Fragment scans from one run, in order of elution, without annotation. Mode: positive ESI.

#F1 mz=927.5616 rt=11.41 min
m/z & intensity \\
226.953 & 26.7 \\
593.273 & 42.7 \\
607.252 & 35.9 \\
649.236 & 25.8 \\
653.299 & 100.0 \\
654.298 & 39.0 \\
799.548 & 35.0 \\
871.581 & 18.9 \\
885.553 & 68.1 \\
886.560 & 33.0 \\

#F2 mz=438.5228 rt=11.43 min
m/z & intensity \\
58.985 & 68.5 \\
299.762 & 91.8 \\
336.129 & 74.0 \\
364.013 & 74.0 \\
371.156 & 100.0 \\
388.147 & 75.3 \\
392.654 & 72.6 \\
430.955 & 75.3 \\
435.296 & 71.2 \\
436.515 & 82.2 \\

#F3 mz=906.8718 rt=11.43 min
m/z & intensity \\
226.951 & 97.4 \\
362.923 & 44.9 \\
430.914 & 56.4 \\
555.233 & 38.3 \\
613.232 & 32.0 \\
631.247 & 100.0 \\
632.249 & 51.8 \\
770.855 & 78.9 \\
903.571 & 41.3 \\
904.573 & 47.9 \\

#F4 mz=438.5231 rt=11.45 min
m/z & intensity \\
108.960 & 79.6 \\
185.881 & 71.2 \\
198.106 & 67.8 \\
242.283 & 100.0 \\
244.198 & 81.3 \\
261.103 & 81.3 \\
270.304 & 83.0 \\
350.075 & 79.6 \\
373.168 & 62.7 \\
388.872 & 74.6 \\

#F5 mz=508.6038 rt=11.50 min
m/z & intensity \\
146.156 & 30.1 \\
159.000 & 41.1 \\
162.974 & 29.4 \\
227.005 & 63.7 \\
252.931 & 33.6 \\
304.969 & 58.9 \\
308.071 & 43.8 \\
371.236 & 31.5 \\
441.397 & 100.0 \\
461.904 & 34.9 \\

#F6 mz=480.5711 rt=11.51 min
m/z & intensity \\
173.153 & 27.5 \\
298.988 & 21.8 \\
319.243 & 22.8 \\
353.170 & 21.8 \\
370.911 & 22.3 \\
404.686 & 26.4 \\
441.393 & 100.0 \\
442.404 & 37.8 \\
446.391 & 27.5 \\
477.545 & 24.4 \\

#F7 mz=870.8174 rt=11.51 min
m/z & intensity \\
227.003 & 100.0 \\
363.005 & 12.6 \\
431.011 & 16.5 \\
567.016 & 17.9 \\
589.339 & 15.6 \\
593.413 & 21.1 \\
634.999 & 11.4 \\
867.694 & 13.7 \\
867.737 & 15.8 \\
868.687 & 10.5 \\

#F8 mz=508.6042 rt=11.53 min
m/z & intensity \\
227.002 & 31.3 \\
303.045 & 18.7 \\
308.964 & 25.7 \\
367.001 & 19.6 \\
441.398 & 100.0 \\
443.395 & 25.2 \\
443.424 & 23.4 \\
453.899 & 20.6 \\
481.669 & 21.0 \\
485.991 & 20.6 \\

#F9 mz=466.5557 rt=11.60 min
m/z & intensity \\
159.040 & 65.6 \\
222.095 & 60.9 \\
227.058 & 100.0 \\
361.363 & 68.7 \\
397.325 & 76.5 \\
411.090 & 64.1 \\
420.749 & 73.4 \\
442.043 & 56.2 \\
451.084 & 65.6 \\
463.512 & 60.9 \\

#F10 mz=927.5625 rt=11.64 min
m/z & intensity \\
503.354 & 49.0 \\
508.711 & 37.3 \\
565.378 & 90.4 \\
573.334 & 38.7 \\
593.414 & 100.0 \\
594.426 & 49.4 \\
606.385 & 40.7 \\
607.396 & 80.3 \\
653.450 & 99.1 \\
885.765 & 39.1 \\

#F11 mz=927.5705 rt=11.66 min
m/z & intensity \\
503.362 & 38.8 \\
565.373 & 54.7 \\
566.421 & 34.6 \\
573.331 & 35.3 \\
593.415 & 92.8 \\
594.418 & 36.6 \\
607.398 & 62.4 \\
653.449 & 100.0 \\
654.447 & 23.6 \\
885.754 & 33.4 \\

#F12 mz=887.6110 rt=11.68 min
m/z & intensity \\
227.054 & 16.7 \\
531.480 & 15.3 \\
549.500 & 22.0 \\
550.508 & 22.7 \\
559.484 & 12.8 \\
591.530 & 59.0 \\
592.531 & 20.3 \\
608.544 & 15.2 \\
609.547 & 100.0 \\
610.554 & 43.9 \\

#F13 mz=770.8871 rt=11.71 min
m/z & intensity \\
159.035 & 22.4 \\
227.052 & 100.0 \\
363.089 & 13.8 \\
397.076 & 9.5 \\
431.114 & 30.8 \\
499.131 & 28.9 \\
567.143 & 17.0 \\
635.164 & 11.1 \\
704.178 & 10.2 \\
770.887 & 10.9 \\

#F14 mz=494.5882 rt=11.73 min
m/z & intensity \\
159.034 & 12.9 \\
180.936 & 6.8 \\
227.056 & 100.0 \\
244.044 & 6.2 \\
363.093 & 27.3 \\
431.111 & 13.7 \\
447.474 & 6.8 \\
453.993 & 13.9 \\
473.883 & 6.9 \\
491.041 & 6.4 \\

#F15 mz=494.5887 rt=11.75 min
m/z & intensity \\
159.036 & 8.2 \\
227.055 & 100.0 \\
251.312 & 7.2 \\
363.093 & 13.2 \\
363.947 & 8.4 \\
431.112 & 8.6 \\
436.684 & 6.7 \\
453.989 & 11.6 \\
491.658 & 7.0 \\
492.771 & 7.2 \\

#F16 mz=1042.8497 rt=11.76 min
m/z & intensity \\
159.036 & 11.9 \\
227.054 & 100.0 \\
295.070 & 16.8 \\
363.093 & 44.5 \\
431.106 & 36.0 \\
495.798 & 13.2 \\
499.136 & 18.7 \\
581.501 & 11.1 \\
839.197 & 11.1 \\
907.241 & 11.9 \\

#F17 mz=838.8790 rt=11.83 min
m/z & intensity \\
158.999 & 18.5 \\
227.002 & 100.0 \\
363.005 & 31.7 \\
364.011 & 12.2 \\
431.022 & 37.4 \\
499.012 & 10.6 \\
567.022 & 39.7 \\
635.025 & 17.4 \\
703.022 & 38.1 \\
771.027 & 8.2 \\

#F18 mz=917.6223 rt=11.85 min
m/z & intensity \\
227.002 & 41.0 \\
551.388 & 57.4 \\
552.398 & 46.0 \\
553.402 & 33.2 \\
565.366 & 32.1 \\
579.391 & 56.9 \\
607.397 & 44.0 \\
621.412 & 54.7 \\
639.425 & 100.0 \\
640.430 & 45.2 \\

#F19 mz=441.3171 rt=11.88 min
m/z & intensity \\
206.242 & 18.5 \\
215.254 & 21.6 \\
224.015 & 13.5 \\
226.260 & 15.8 \\
226.951 & 13.5 \\
243.278 & 16.6 \\
371.162 & 17.0 \\
372.166 & 14.3 \\
438.502 & 100.0 \\
439.508 & 46.0 \\

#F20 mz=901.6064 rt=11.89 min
m/z & intensity \\
226.949 & 62.7 \\
460.224 & 37.3 \\
520.236 & 34.8 \\
521.254 & 34.6 \\
567.210 & 100.0 \\
606.278 & 62.0 \\
626.225 & 39.2 \\
627.234 & 96.5 \\
628.234 & 37.3 \\
629.221 & 38.5 \\

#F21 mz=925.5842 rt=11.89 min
m/z & intensity \\
226.949 & 47.1 \\
503.242 & 59.7 \\
565.240 & 73.3 \\
573.196 & 78.2 \\
575.203 & 66.5 \\
593.266 & 100.0 \\
597.242 & 41.7 \\
653.290 & 80.1 \\
800.571 & 42.2 \\
885.548 & 47.6 \\

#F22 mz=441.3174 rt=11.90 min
m/z & intensity \\
158.964 & 14.3 \\
172.127 & 12.5 \\
226.944 & 14.0 \\
273.195 & 13.4 \\
343.205 & 14.9 \\
406.302 & 12.8 \\
438.501 & 100.0 \\
439.506 & 47.1 \\

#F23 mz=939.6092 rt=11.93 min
m/z & intensity \\
227.002 & 38.4 \\
522.704 & 24.6 \\
537.343 & 100.0 \\
538.347 & 44.1 \\
613.372 & 58.6 \\
659.428 & 57.1 \\
660.436 & 26.8 \\
661.408 & 31.6 \\
662.407 & 26.3 \\
937.789 & 69.1 \\

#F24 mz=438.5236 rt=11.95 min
m/z & intensity \\
227.002 & 69.1 \\
241.153 & 70.9 \\
244.121 & 87.3 \\
262.203 & 72.7 \\
316.810 & 83.6 \\
371.249 & 60.0 \\
384.464 & 74.6 \\
409.314 & 63.6 \\
423.265 & 70.9 \\
436.347 & 100.0 \\

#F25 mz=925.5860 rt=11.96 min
m/z & intensity \\
226.999 & 46.7 \\
508.692 & 32.3 \\
565.405 & 100.0 \\
566.420 & 58.3 \\
573.327 & 73.7 \\
574.334 & 32.0 \\
575.322 & 74.3 \\
593.411 & 95.0 \\
653.454 & 83.6 \\
885.752 & 41.3 \\

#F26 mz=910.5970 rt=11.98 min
m/z & intensity \\
227.000 & 48.2 \\
537.351 & 42.2 \\
569.343 & 41.9 \\
591.398 & 43.6 \\
628.370 & 44.7 \\
629.378 & 66.8 \\
631.395 & 100.0 \\
632.400 & 54.4 \\
907.744 & 77.3 \\
908.747 & 46.7 \\

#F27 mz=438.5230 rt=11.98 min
m/z & intensity \\
135.080 & 100.0 \\
185.936 & 89.4 \\
301.226 & 74.4 \\
301.253 & 85.1 \\
304.274 & 80.9 \\
369.297 & 76.6 \\
371.247 & 85.1 \\
435.169 & 97.9 \\
436.394 & 78.7 \\

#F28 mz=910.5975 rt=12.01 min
m/z & intensity \\
227.002 & 57.2 \\
569.338 & 48.4 \\
582.353 & 34.7 \\
628.375 & 39.6 \\
629.374 & 42.0 \\
631.393 & 100.0 \\
632.397 & 54.2 \\
635.012 & 35.8 \\
907.736 & 86.4 \\
908.747 & 33.8 \\

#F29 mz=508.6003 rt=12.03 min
m/z & intensity \\
242.287 & 34.8 \\
256.256 & 42.4 \\
282.304 & 44.7 \\
284.290 & 40.9 \\
314.347 & 37.1 \\
441.281 & 74.2 \\
447.772 & 36.4 \\
496.951 & 37.1 \\
506.521 & 100.0 \\
506.571 & 62.1 \\

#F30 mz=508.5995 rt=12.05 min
m/z & intensity \\
158.967 & 34.2 \\
166.161 & 34.8 \\
226.951 & 100.0 \\
257.268 & 32.3 \\
284.290 & 47.5 \\
284.299 & 79.7 \\
441.297 & 95.5 \\
442.299 & 37.3 \\
505.336 & 32.3 \\
507.002 & 34.8 \\

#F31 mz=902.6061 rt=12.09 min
m/z & intensity \\
226.948 & 77.0 \\
362.918 & 50.3 \\
430.909 & 47.1 \\
567.214 & 79.3 \\
575.262 & 30.2 \\
626.223 & 51.7 \\
627.230 & 100.0 \\
629.232 & 66.1 \\
661.302 & 35.1 \\
770.850 & 30.7 \\

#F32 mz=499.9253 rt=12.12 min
m/z & intensity \\
158.998 & 18.6 \\
184.926 & 12.5 \\
199.920 & 8.2 \\
227.001 & 100.0 \\
237.040 & 8.0 \\
295.010 & 8.3 \\
363.003 & 18.3 \\
404.314 & 8.0 \\
496.675 & 16.1 \\
497.694 & 8.9 \\

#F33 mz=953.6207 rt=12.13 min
m/z & intensity \\
503.360 & 28.7 \\
571.393 & 25.6 \\
587.391 & 100.0 \\
588.400 & 83.8 \\
615.400 & 25.6 \\
629.383 & 40.5 \\
630.394 & 30.7 \\
643.398 & 61.2 \\
675.426 & 69.3 \\
676.430 & 33.6 \\

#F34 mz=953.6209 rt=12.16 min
m/z & intensity \\
503.361 & 30.3 \\
571.390 & 29.1 \\
587.392 & 100.0 \\
588.398 & 58.9 \\
589.409 & 19.3 \\
629.375 & 20.4 \\
643.397 & 57.5 \\
675.429 & 65.8 \\
676.436 & 38.6 \\
950.790 & 17.4 \\

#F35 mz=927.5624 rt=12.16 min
m/z & intensity \\
565.409 & 100.0 \\
566.413 & 58.1 \\
567.418 & 18.5 \\
573.335 & 8.5 \\
593.412 & 9.8 \\
607.396 & 18.2 \\
653.447 & 31.2 \\
654.443 & 14.6 \\
844.781 & 16.4 \\
845.775 & 8.2 \\

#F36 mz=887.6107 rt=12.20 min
m/z & intensity \\
226.952 & 31.9 \\
531.247 & 19.6 \\
549.247 & 46.4 \\
550.248 & 25.1 \\
559.242 & 24.4 \\
591.263 & 60.8 \\
592.267 & 14.7 \\
608.261 & 27.2 \\
609.269 & 100.0 \\
610.269 & 44.4 \\

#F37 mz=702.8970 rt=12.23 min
m/z & intensity \\
158.963 & 46.0 \\
226.247 & 8.4 \\
226.950 & 100.0 \\
227.950 & 8.1 \\
362.926 & 15.1 \\
430.911 & 76.0 \\
431.921 & 9.1 \\
498.899 & 33.3 \\
566.885 & 14.0 \\
657.738 & 8.6 \\

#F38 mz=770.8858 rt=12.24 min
m/z & intensity \\
158.964 & 33.5 \\
226.950 & 100.0 \\
227.950 & 18.2 \\
362.929 & 49.0 \\
430.914 & 56.5 \\
498.902 & 32.8 \\
566.892 & 20.3 \\
634.869 & 46.5 \\
702.860 & 18.2 \\
706.626 & 27.8 \\

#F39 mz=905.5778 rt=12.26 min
m/z & intensity \\
227.002 & 33.8 \\
363.006 & 20.5 \\
567.344 & 48.0 \\
568.348 & 18.8 \\
626.373 & 36.3 \\
627.381 & 100.0 \\
628.376 & 43.8 \\
629.378 & 42.3 \\
631.399 & 43.0 \\
903.775 & 21.9 \\

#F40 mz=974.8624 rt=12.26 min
m/z & intensity \\
227.002 & 100.0 \\
295.000 & 14.8 \\
363.011 & 46.4 \\
431.015 & 29.5 \\
433.026 & 12.7 \\
567.018 & 17.7 \\
635.018 & 17.5 \\
703.021 & 33.9 \\
839.057 & 26.0 \\
971.792 & 15.8 \\

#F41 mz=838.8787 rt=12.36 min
m/z & intensity \\
227.002 & 100.0 \\
228.003 & 18.8 \\
229.009 & 16.1 \\
295.008 & 12.9 \\
363.004 & 19.7 \\
431.010 & 30.0 \\
567.015 & 26.0 \\
635.017 & 11.8 \\
703.025 & 25.1 \\
706.796 & 14.4 \\

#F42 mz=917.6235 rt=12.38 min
m/z & intensity \\
551.389 & 49.1 \\
552.394 & 38.7 \\
579.389 & 32.4 \\
580.400 & 23.5 \\
591.395 & 37.3 \\
621.412 & 70.1 \\
622.417 & 26.3 \\
639.427 & 55.8 \\
640.430 & 29.4 \\
915.812 & 100.0 \\

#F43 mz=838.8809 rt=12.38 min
m/z & intensity \\
158.998 & 35.7 \\
227.002 & 100.0 \\
294.999 & 12.1 \\
363.003 & 30.9 \\
431.010 & 27.3 \\
499.017 & 10.0 \\
567.021 & 38.3 \\
635.022 & 21.6 \\
703.022 & 42.0 \\
707.797 & 12.1 \\

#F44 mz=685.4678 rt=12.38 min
m/z & intensity \\
174.991 & 54.1 \\
217.145 & 54.1 \\
226.998 & 75.3 \\
282.346 & 100.0 \\
295.022 & 63.5 \\
362.998 & 61.2 \\
380.020 & 62.3 \\
619.669 & 88.2 \\
666.806 & 55.3 \\
667.783 & 64.7 \\

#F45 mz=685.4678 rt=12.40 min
m/z & intensity \\
52.083 & 48.8 \\
158.999 & 55.3 \\
191.219 & 44.7 \\
264.329 & 56.9 \\
265.307 & 97.6 \\
363.006 & 100.0 \\
383.329 & 41.5 \\
619.669 & 60.1 \\
643.647 & 45.5 \\
683.779 & 50.4 \\

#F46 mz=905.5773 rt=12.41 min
m/z & intensity \\
227.002 & 80.7 \\
363.008 & 32.1 \\
567.343 & 46.8 \\
568.347 & 43.0 \\
569.344 & 48.8 \\
626.370 & 49.3 \\
627.377 & 100.0 \\
628.377 & 80.2 \\
629.376 & 36.5 \\
631.391 & 72.2 \\

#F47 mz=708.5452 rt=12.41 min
m/z & intensity \\
146.151 & 18.4 \\
227.002 & 40.4 \\
439.309 & 22.4 \\
495.375 & 100.0 \\
496.381 & 30.3 \\
551.456 & 37.9 \\
552.451 & 21.1 \\
607.531 & 31.6 \\
663.601 & 66.0 \\
664.611 & 31.3 \\

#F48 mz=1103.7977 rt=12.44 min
m/z & intensity \\
226.949 & 43.3 \\
362.926 & 22.7 \\
430.908 & 15.5 \\
438.489 & 27.6 \\
441.293 & 42.2 \\
498.889 & 16.3 \\
566.891 & 17.4 \\
685.428 & 100.0 \\
686.437 & 46.8 \\
838.854 & 17.0 \\

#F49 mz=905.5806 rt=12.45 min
m/z & intensity \\
226.950 & 100.0 \\
362.926 & 22.4 \\
430.910 & 28.8 \\
498.899 & 22.2 \\
567.215 & 33.6 \\
627.229 & 34.5 \\
634.876 & 26.7 \\
702.860 & 30.9 \\
770.852 & 36.2 \\
903.567 & 43.6 \\

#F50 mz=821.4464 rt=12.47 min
m/z & intensity \\
161.100 & 15.0 \\
226.950 & 23.2 \\
294.934 & 13.4 \\
430.921 & 24.5 \\
566.886 & 12.6 \\
685.437 & 100.0 \\
686.440 & 27.0 \\
687.441 & 13.4 \\
744.862 & 11.2 \\
818.565 & 13.0 \\

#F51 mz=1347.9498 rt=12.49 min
m/z & intensity \\
226.954 & 27.7 \\
362.935 & 11.8 \\
430.912 & 18.1 \\
498.915 & 13.9 \\
685.441 & 100.0 \\
686.440 & 51.7 \\
687.442 & 15.5 \\
688.443 & 9.2 \\
770.864 & 9.2 \\
1275.723 & 9.2 \\

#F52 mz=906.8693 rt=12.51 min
m/z & intensity \\
226.950 & 100.0 \\
430.913 & 16.2 \\
567.218 & 28.9 \\
581.209 & 20.4 \\
627.237 & 40.4 \\
628.242 & 21.9 \\
629.233 & 22.3 \\
631.255 & 17.7 \\
632.252 & 19.5 \\
904.577 & 16.0 \\

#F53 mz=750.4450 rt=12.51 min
m/z & intensity \\
685.434 & 23.2 \\
686.440 & 16.0 \\
687.449 & 9.9 \\
693.344 & 11.5 \\
695.357 & 11.1 \\
709.379 & 100.0 \\
710.386 & 41.2 \\
711.383 & 67.9 \\
712.387 & 39.6 \\
713.384 & 9.0 \\

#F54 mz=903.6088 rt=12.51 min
m/z & intensity \\
226.952 & 100.0 \\
362.927 & 31.9 \\
567.218 & 55.3 \\
623.280 & 17.1 \\
626.229 & 35.9 \\
627.237 & 71.1 \\
628.241 & 40.7 \\
631.254 & 33.3 \\
634.875 & 19.1 \\
770.849 & 17.9 \\

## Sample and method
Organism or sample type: Cyanobacteria
Instrument: maXis
Preparation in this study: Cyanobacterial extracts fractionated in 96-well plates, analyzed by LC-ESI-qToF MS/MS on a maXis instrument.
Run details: method: LC-ESI-qToF MS/MS, maXis
Study: Cyanobacteria
